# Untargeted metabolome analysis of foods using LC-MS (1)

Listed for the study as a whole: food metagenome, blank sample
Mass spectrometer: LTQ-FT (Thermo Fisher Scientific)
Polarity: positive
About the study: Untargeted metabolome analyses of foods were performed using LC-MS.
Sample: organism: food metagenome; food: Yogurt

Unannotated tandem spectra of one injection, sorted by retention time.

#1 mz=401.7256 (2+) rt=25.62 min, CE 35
173.1418,0.06 | 244.2035,0.36 | 281.1935,0.04 | 299.2619,0.60 | 343.6793,0.02 | 372.4145,0.02 | 389.5948,0.05 | 390.4136,0.06 | 393.0291,0.07 | 395.4367,0.05 | 501.5390,1.00 | 502.4995,0.03 | 503.1184,0.06 | 504.3255,0.67 | 541.4564,0.03 | 559.3849,0.67 | 603.4858,0.02 | 656.5723,0.10

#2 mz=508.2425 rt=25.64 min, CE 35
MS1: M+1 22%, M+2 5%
166.0021,0.03 | 247.0219,0.06 | 304.1392,0.05 | 331.9549,0.02 | 375.2738,0.12 | 403.2395,1.00 | 490.2346,0.05

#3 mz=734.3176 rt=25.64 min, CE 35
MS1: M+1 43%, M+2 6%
213.2591,0.04 | 326.0653,0.03 | 346.2976,0.06 | 356.0928,0.03 | 358.2104,0.27 | 412.1559,0.10 | 424.2569,0.03 | 447.4014,0.04 | 457.2601,0.32 | 459.4691,0.22 | 468.6783,0.06 | 469.3321,0.05 | 475.1771,0.20 | 504.1616,0.07 | 525.1830,0.16 | 526.4710,0.06 | 534.3911,0.14 | 543.5665,0.05 | 544.3025,0.06 | 552.2161,0.35 | 560.3815,0.22 | 565.2151,0.05 | 570.2155,0.54 | 576.8650,0.02 | 588.2135,1.00 | 680.3353,0.02 | 688.5921,0.10 | 689.2282,0.02 | 698.1003,0.16 | 699.1901,0.10 | 715.9664,0.06 | 716.6292,0.03 | 717.6355,0.07 | 725.8488,0.04

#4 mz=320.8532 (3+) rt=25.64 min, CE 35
265.7244,1.00 | 266.4695,0.03 | 276.3092,0.13 | 284.1682,0.04 | 294.1465,0.08 | 298.5078,0.11 | 303.2019,0.06 | 307.1735,0.07 | 307.8211,0.06 | 308.9542,0.53 | 309.8569,0.06 | 311.7611,0.06 | 314.9277,0.03 | 316.2509,0.15 | 327.6199,0.06 | 341.6629,0.06 | 371.5183,0.03 | 372.8984,0.17 | 374.3496,0.15 | 407.6386,0.02 | 408.4655,0.02 | 413.2330,0.37 | 414.4549,0.02 | 421.9882,0.03 | 485.4064,0.11 | 486.4637,0.04 | 503.3625,0.10

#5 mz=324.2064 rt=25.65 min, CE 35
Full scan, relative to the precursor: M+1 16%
268.2285,1.00

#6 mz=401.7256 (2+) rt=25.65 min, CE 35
173.1411,0.07 | 201.1365,0.04 | 225.8820,0.03 | 233.0835,0.03 | 244.1605,0.55 | 281.1680,0.08 | 299.1660,0.82 | 300.3741,0.03 | 329.1093,0.02 | 341.6401,0.02 | 344.1198,0.02 | 346.5557,0.04 | 378.3539,0.04 | 379.2403,0.02 | 388.3514,0.05 | 389.7867,0.09 | 392.9685,0.32 | 395.7447,0.13 | 428.4518,0.05 | 451.0809,0.04 | 484.6523,0.03 | 492.8138,0.09 | 501.3867,0.69 | 502.1302,0.72 | 504.3227,1.00 | 519.4835,0.04 | 527.8042,0.04 | 528.5358,0.03 | 549.2845,0.05 | 558.8811,0.35 | 559.5847,0.64 | 560.7397,0.02 | 563.4177,0.03 | 603.5297,0.02 | 656.4404,0.13

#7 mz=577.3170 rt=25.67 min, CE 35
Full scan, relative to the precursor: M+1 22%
371.2258,0.05 | 377.2134,0.03 | 389.2084,0.05 | 424.2126,0.18 | 425.2851,0.06 | 432.2313,0.06 | 442.1364,0.40 | 443.2850,0.10 | 460.2083,1.00 | 461.2382,0.26 | 523.2769,0.04 | 541.2917,0.13 | 542.3832,0.06 | 559.3462,0.17 | 560.3239,0.06

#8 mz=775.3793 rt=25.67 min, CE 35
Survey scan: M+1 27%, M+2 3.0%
345.2013,0.03 | 355.1266,0.03 | 452.1345,0.03 | 470.1973,0.03 | 490.2355,0.05 | 496.5580,0.02 | 513.3377,0.04 | 514.3767,0.02 | 523.2668,0.17 | 524.2637,0.08 | 531.2574,0.10 | 532.2494,0.04 | 541.2935,0.89 | 542.2919,0.37 | 559.2606,1.00 | 560.2919,0.47 | 561.2715,0.14 | 562.3304,0.06 | 656.2834,0.03 | 757.3882,0.09 | 758.5363,0.04

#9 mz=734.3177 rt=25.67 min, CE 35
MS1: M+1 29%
224.9099,0.02 | 260.2281,0.04 | 328.2437,0.03 | 358.0355,0.10 | 371.3787,0.03 | 412.3739,0.03 | 457.0944,0.16 | 475.2281,0.16 | 503.2844,0.02 | 504.0225,0.03 | 525.3146,0.05 | 542.2995,0.06 | 552.2684,0.15 | 560.4140,0.06 | 570.3779,0.59 | 588.3276,1.00 | 698.4584,0.03 | 716.2784,0.12

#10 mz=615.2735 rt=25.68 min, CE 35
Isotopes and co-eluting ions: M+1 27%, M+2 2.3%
415.3057,0.03 | 427.3327,0.06 | 470.3256,0.04 | 472.3799,0.02 | 498.3600,0.06 | 516.2132,1.00 | 517.3557,0.21 | 518.4207,0.04 | 536.2519,0.03 | 551.9103,0.03 | 558.6028,0.03 | 559.7206,0.02 | 561.5955,0.05 | 567.3485,0.03 | 571.3550,0.29 | 572.5224,0.19 | 597.3333,0.45 | 598.3448,0.10

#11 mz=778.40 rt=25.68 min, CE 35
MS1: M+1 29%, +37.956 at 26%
328.3774,0.06 | 405.4540,0.07 | 452.3732,0.07 | 470.3160,0.07 | 488.3592,0.15 | 514.2952,0.07 | 524.4053,0.16 | 525.4684,0.07 | 526.4645,0.07 | 532.3649,0.08 | 533.4578,0.13 | 541.7761,0.23 | 542.4021,0.43 | 543.3636,0.68 | 544.3505,0.48 | 551.4722,0.26 | 552.2045,0.19 | 559.4392,0.22 | 560.5198,0.60 | 561.3174,0.98 | 562.4593,0.49 | 563.4612,0.18 | 569.2303,0.44 | 570.2275,0.52 | 587.2968,0.62 | 588.2943,0.71 | 622.3583,0.10 | 623.1534,0.07 | 640.3027,0.49 | 641.4028,0.35 | 658.4766,0.50 | 659.5286,0.22 | 741.5722,0.09 | 742.3553,0.10 | 759.4200,1.00 | 760.4600,1.00

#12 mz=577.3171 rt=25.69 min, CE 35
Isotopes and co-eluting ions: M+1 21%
371.1509,0.05 | 377.1984,0.03 | 389.1767,0.05 | 424.2516,0.19 | 425.2373,0.05 | 432.2507,0.05 | 442.2108,0.42 | 443.2688,0.10 | 460.2242,1.00 | 461.2467,0.18 | 523.2553,0.04 | 541.3370,0.13 | 542.4858,0.04 | 559.3495,0.19 | 560.4028,0.05

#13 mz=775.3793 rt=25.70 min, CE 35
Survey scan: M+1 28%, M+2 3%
345.0855,0.02 | 490.1945,0.04 | 513.3248,0.03 | 514.3759,0.03 | 523.2485,0.11 | 524.2933,0.06 | 531.3036,0.07 | 532.3819,0.02 | 541.2843,0.79 | 542.3167,0.23 | 559.2824,1.00 | 560.2999,0.26 | 561.3258,0.12 | 562.2714,0.04 | 656.3843,0.03 | 757.3416,0.08 | 758.4745,0.04

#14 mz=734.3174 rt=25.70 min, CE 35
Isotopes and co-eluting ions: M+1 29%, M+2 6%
326.1747,0.03 | 328.3582,0.04 | 346.1606,0.09 | 358.0302,0.16 | 371.1158,0.02 | 439.2803,0.05 | 441.0909,0.05 | 457.0406,0.10 | 475.1959,0.10 | 503.7810,0.02 | 515.3733,0.03 | 534.1006,0.09 | 542.3475,0.02 | 543.2916,0.06 | 552.2276,0.18 | 560.4088,0.14 | 569.5933,0.03 | 570.2771,0.92 | 572.0671,0.03 | 588.2713,1.00 | 611.0941,0.03 | 652.2379,0.02 | 685.1982,0.04 | 698.3542,0.09 | 716.3000,0.20 | 716.9874,0.04 | 717.6001,0.04 | 724.4516,0.03

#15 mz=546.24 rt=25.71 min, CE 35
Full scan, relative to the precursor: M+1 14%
184.9411,0.03 | 235.1241,0.04 | 314.1181,0.03 | 332.2140,1.00 | 473.7202,0.06 | 528.3559,0.09 | 534.4559,0.06

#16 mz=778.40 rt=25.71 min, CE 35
346.2467,0.04 | 423.2337,0.04 | 424.2797,0.04 | 430.1396,0.04 | 441.2014,0.04 | 470.0883,0.11 | 492.2280,0.07 | 496.2850,0.04 | 515.4849,0.05 | 523.2976,0.06 | 524.3334,0.08 | 525.4516,0.14 | 526.4004,0.05 | 541.3145,0.22 | 542.4416,0.32 | 543.3328,0.69 | 544.2812,0.20 | 551.2864,0.21 | 552.1874,0.16 | 559.3466,0.13 | 560.3060,0.49 | 561.2719,1.00 | 562.2520,0.24 | 563.1962,0.10 | 569.2488,0.64 | 570.2969,0.50 | 587.2814,0.70 | 588.2509,0.55 | 622.2764,0.07 | 623.4825,0.08 | 640.3132,0.20 | 641.2437,0.29 | 658.2883,0.46 | 659.3817,0.30 | 759.4047,0.77 | 760.3866,0.94

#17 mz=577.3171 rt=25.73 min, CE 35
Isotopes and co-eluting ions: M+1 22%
359.1814,0.02 | 361.1931,0.03 | 371.2172,0.07 | 377.1866,0.03 | 389.1216,0.05 | 424.1658,0.20 | 425.2664,0.05 | 432.2626,0.05 | 442.1929,0.44 | 443.2993,0.10 | 460.2447,1.00 | 461.2271,0.21 | 523.2820,0.04 | 541.3128,0.13 | 542.3041,0.04 | 559.3113,0.20 | 560.4153,0.04

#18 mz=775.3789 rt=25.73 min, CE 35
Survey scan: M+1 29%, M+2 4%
345.1877,0.04 | 470.1237,0.03 | 490.1991,0.04 | 513.3150,0.03 | 514.2659,0.02 | 523.2971,0.16 | 524.3096,0.05 | 531.3494,0.07 | 532.5135,0.02 | 541.3317,0.79 | 542.2913,0.18 | 559.2797,1.00 | 560.2901,0.22 | 561.3174,0.13 | 562.4415,0.03 | 656.3030,0.03 | 757.3439,0.09 | 758.3867,0.02

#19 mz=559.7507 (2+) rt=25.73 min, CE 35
260.2717,0.06 | 385.2078,0.03 | 389.2799,0.03 | 430.3738,0.02 | 486.6332,0.11 | 504.3539,0.14 | 541.6069,0.08 | 542.3019,0.07 | 550.8599,0.07 | 597.4333,0.03 | 615.3880,0.27 | 616.3895,0.04 | 712.5087,0.03 | 730.2919,0.12 | 731.3156,0.03 | 734.3322,0.08 | 841.3899,0.05 | 859.3445,0.24 | 860.4048,0.07 | 937.1926,0.03 | 954.4572,0.11 | 955.4211,0.14 | 956.4791,0.03 | 972.4554,1.00 | 973.4522,0.38

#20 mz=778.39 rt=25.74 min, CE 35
329.2382,0.06 | 440.2493,0.08 | 470.2038,0.10 | 471.3080,0.04 | 488.1485,0.04 | 492.3655,0.07 | 524.9980,0.06 | 534.3356,0.06 | 541.3436,0.29 | 542.3970,0.45 | 543.3840,0.76 | 544.2777,0.12 | 551.4178,0.09 | 552.2164,0.11 | 559.5556,0.30 | 560.3166,0.43 | 561.3141,1.00 | 562.3748,0.25 | 563.5189,0.09 | 564.5235,0.07 | 569.2675,0.52 | 570.1885,0.51 | 587.4119,0.62 | 588.3410,0.37 | 607.4363,0.05 | 621.8317,0.06 | 622.7725,0.11 | 623.5412,0.05 | 640.3295,0.30 | 641.4209,0.31 | 658.3088,0.44 | 659.3947,0.51 | 741.2427,0.07 | 742.4399,0.06 | 759.3732,0.82 | 760.4168,0.70

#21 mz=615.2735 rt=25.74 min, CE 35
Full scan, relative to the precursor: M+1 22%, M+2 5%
415.2680,0.07 | 427.3740,0.05 | 454.0643,0.03 | 470.4013,0.04 | 472.5533,0.04 | 473.3334,0.03 | 498.3598,0.08 | 499.3821,0.03 | 508.0532,0.03 | 516.3070,1.00 | 517.4062,0.37 | 518.5401,0.03 | 527.4957,0.03 | 534.9319,0.03 | 538.4395,0.02 | 550.0673,0.03 | 559.3027,0.03 | 567.3553,0.06 | 571.4483,0.45 | 572.4988,0.06 | 579.5651,0.04 | 580.6563,0.03 | 585.4460,0.07 | 586.3613,0.04 | 597.3916,0.58 | 598.5240,0.24 | 599.4688,0.06

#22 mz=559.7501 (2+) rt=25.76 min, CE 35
260.2852,0.03 | 371.3107,0.04 | 385.4191,0.03 | 389.3011,0.03 | 486.6221,0.13 | 504.1507,0.18 | 511.0022,0.03 | 541.1441,0.03 | 541.9155,0.04 | 542.5175,0.10 | 550.8055,0.12 | 551.5358,0.04 | 580.2135,0.03 | 598.3066,0.03 | 615.4066,0.34 | 616.3282,0.05 | 730.2213,0.04 | 731.5644,0.04 | 734.3065,0.07 | 735.5292,0.03 | 841.4422,0.05 | 842.4780,0.03 | 859.3901,0.36 | 860.5436,0.11 | 954.5319,0.10 | 955.4919,0.15 | 956.5234,0.05 | 972.4531,1.00 | 973.4529,0.42 | 974.5025,0.05

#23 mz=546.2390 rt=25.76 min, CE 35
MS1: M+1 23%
184.9922,0.03 | 314.1854,0.05 | 332.2331,1.00 | 510.5551,0.03 | 519.2017,0.05 | 534.0186,0.17 | 534.7325,0.04

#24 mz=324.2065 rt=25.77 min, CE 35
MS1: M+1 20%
268.1157,1.00

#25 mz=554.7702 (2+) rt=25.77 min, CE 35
185.9687,0.04 | 204.1537,0.05 | 312.1256,0.05 | 331.3309,0.02 | 341.1517,0.02 | 411.6516,0.03 | 423.0260,0.03 | 444.5115,0.04 | 472.3215,0.02 | 513.7089,0.06 | 537.4182,0.07 | 545.8611,0.22 | 546.5360,0.04 | 585.7014,0.03 | 702.4536,0.35 | 743.4423,0.03 | 872.3967,0.06 | 886.8855,0.05 | 887.5078,1.00 | 888.6335,0.03 | 905.6152,0.49 | 943.5634,0.06

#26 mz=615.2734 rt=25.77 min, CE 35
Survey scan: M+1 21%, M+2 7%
371.2153,0.02 | 385.1561,0.04 | 404.3388,0.02 | 427.3019,0.03 | 445.2383,0.03 | 470.1962,0.11 | 472.3409,0.17 | 498.1772,0.20 | 499.3903,0.05 | 516.3057,1.00 | 517.2646,0.43 | 518.2623,0.05 | 535.3052,0.07 | 536.3787,0.05 | 554.7475,0.04 | 567.4853,0.04 | 571.4412,0.50 | 572.3586,0.19 | 580.3956,0.04 | 586.3126,0.03 | 597.3735,0.68 | 598.4243,0.23

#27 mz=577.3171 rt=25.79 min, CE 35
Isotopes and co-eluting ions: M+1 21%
343.0847,0.03 | 361.1959,0.03 | 371.2552,0.05 | 377.2112,0.04 | 389.2579,0.04 | 406.0801,0.03 | 424.1907,0.24 | 432.2617,0.07 | 442.2046,0.46 | 460.2348,1.00 | 523.2950,0.05 | 541.3121,0.17 | 559.3091,0.21

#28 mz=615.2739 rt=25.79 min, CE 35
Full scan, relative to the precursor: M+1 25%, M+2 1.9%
470.3378,0.06 | 498.2202,0.11 | 516.3417,1.00 | 517.3530,0.08 | 527.3128,0.02 | 571.3605,0.39 | 572.2812,0.05 | 585.2575,0.04 | 597.3528,0.52 | 598.3872,0.04

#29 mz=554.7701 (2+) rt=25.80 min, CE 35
204.0596,0.12 | 222.0903,0.03 | 340.1069,0.02 | 444.3139,0.06 | 472.4341,0.05 | 536.9931,0.05 | 545.8431,0.28 | 623.3546,0.04 | 702.4738,0.32 | 743.4166,0.02 | 751.3737,0.02 | 872.5275,0.07 | 873.2382,0.02 | 887.4937,1.00 | 905.5101,0.81 | 943.4285,0.02 | 944.6384,0.02

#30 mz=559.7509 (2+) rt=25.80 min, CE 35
260.2294,0.08 | 385.3445,0.03 | 389.2676,0.06 | 486.6680,0.07 | 487.3876,0.06 | 504.2787,0.16 | 533.3427,0.02 | 539.1528,0.04 | 541.6347,0.11 | 542.5732,0.07 | 550.7667,0.12 | 551.4388,0.04 | 597.6434,0.04 | 615.3589,0.21 | 616.6164,0.05 | 641.4313,0.03 | 645.2224,0.03 | 649.5932,0.03 | 730.2606,0.10 | 731.3616,0.03 | 734.3459,0.04 | 735.2758,0.02 | 841.3697,0.04 | 842.1790,0.03 | 859.3682,0.22 | 860.4504,0.05 | 954.4267,0.18 | 955.4246,0.15 | 972.4832,1.00 | 973.5345,0.31

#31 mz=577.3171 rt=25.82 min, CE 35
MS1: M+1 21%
343.1594,0.03 | 361.1126,0.03 | 371.2374,0.06 | 377.1272,0.03 | 389.1034,0.04 | 406.1927,0.03 | 424.2059,0.25 | 432.3297,0.07 | 442.1562,0.52 | 460.2567,1.00 | 523.2798,0.04 | 541.4175,0.17 | 559.3603,0.21

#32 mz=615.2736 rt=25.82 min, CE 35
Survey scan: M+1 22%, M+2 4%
328.2405,0.02 | 427.2477,0.04 | 470.3080,0.05 | 472.4586,0.05 | 498.3633,0.09 | 516.2936,1.00 | 517.3093,0.05 | 536.8516,0.03 | 553.5445,0.05 | 556.3002,0.03 | 571.4619,0.46 | 597.4274,0.51 | 598.4386,0.03

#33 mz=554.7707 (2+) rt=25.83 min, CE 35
204.1153,0.21 | 221.9091,0.06 | 453.2917,0.04 | 472.1602,0.04 | 501.2469,0.02 | 536.7025,0.06 | 537.3138,0.03 | 545.8238,0.11 | 701.8696,0.03 | 702.5639,0.26 | 872.3713,0.03 | 887.5804,1.00 | 905.4194,0.74

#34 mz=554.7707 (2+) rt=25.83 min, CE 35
186.1627,0.04 | 204.0182,0.37 | 205.0166,0.04 | 222.1434,0.06 | 431.1986,0.03 | 453.0502,0.03 | 510.9420,0.03 | 536.4764,0.03 | 537.2875,0.09 | 545.8774,0.44 | 702.3516,0.27 | 703.4786,0.08 | 752.6872,0.03 | 887.4868,0.92 | 888.4724,0.26 | 905.4714,1.00 | 906.6003,0.23

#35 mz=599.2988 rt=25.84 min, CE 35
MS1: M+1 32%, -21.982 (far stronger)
399.3538,0.02 | 411.1996,0.03 | 429.4432,0.02 | 454.3623,0.07 | 456.3171,0.08 | 482.3083,0.11 | 500.3236,1.00 | 501.4096,0.04 | 537.3776,0.02 | 555.4745,0.28 | 569.0740,0.02 | 581.4092,0.39 | 582.5364,0.03

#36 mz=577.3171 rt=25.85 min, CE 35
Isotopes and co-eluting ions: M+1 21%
343.1121,0.04 | 361.0903,0.03 | 371.3009,0.07 | 377.3035,0.04 | 389.1890,0.06 | 406.1589,0.03 | 424.1901,0.27 | 432.3073,0.08 | 442.1541,0.50 | 460.2324,1.00 | 523.2245,0.04 | 541.3920,0.17 | 559.3682,0.19

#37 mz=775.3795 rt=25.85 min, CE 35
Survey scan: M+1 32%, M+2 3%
345.2863,0.03 | 452.1299,0.03 | 470.2146,0.03 | 490.2914,0.08 | 505.3102,0.02 | 513.2429,0.04 | 523.2599,0.17 | 531.3693,0.08 | 541.3505,0.91 | 559.3283,1.00 | 561.3537,0.14 | 656.3786,0.02 | 757.3681,0.09

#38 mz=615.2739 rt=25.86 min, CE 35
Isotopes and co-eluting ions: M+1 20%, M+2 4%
415.1304,0.03 | 449.2460,0.02 | 470.3229,0.09 | 472.3451,0.05 | 479.0341,0.02 | 498.3536,0.14 | 516.3148,1.00 | 517.2918,0.04 | 553.5557,0.02 | 571.3729,0.41 | 572.4374,0.04 | 579.9459,0.03 | 585.2254,0.03 | 597.3879,0.66 | 598.4995,0.05

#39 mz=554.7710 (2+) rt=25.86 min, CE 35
186.1093,0.04 | 204.0600,0.26 | 222.0763,0.04 | 444.2989,0.04 | 536.9348,0.03 | 545.8555,0.45 | 546.8303,0.06 | 702.4009,0.27 | 703.4888,0.07 | 887.4285,1.00 | 888.4754,0.30 | 905.4932,0.83 | 906.5368,0.24 | 943.4250,0.02

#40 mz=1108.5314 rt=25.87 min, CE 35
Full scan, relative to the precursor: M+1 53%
525.2583,0.02 | 542.4825,0.03 | 596.5023,0.03 | 702.4720,0.52 | 720.5149,0.03 | 727.1204,0.03 | 745.3291,0.02 | 762.4230,0.03 | 780.4141,0.03 | 792.3638,0.03 | 809.5741,0.03 | 810.4075,0.17 | 821.6960,0.02 | 851.4698,0.06 | 869.3798,0.05 | 887.4833,0.26 | 905.5171,0.16 | 1001.5164,0.03 | 1090.4857,1.00
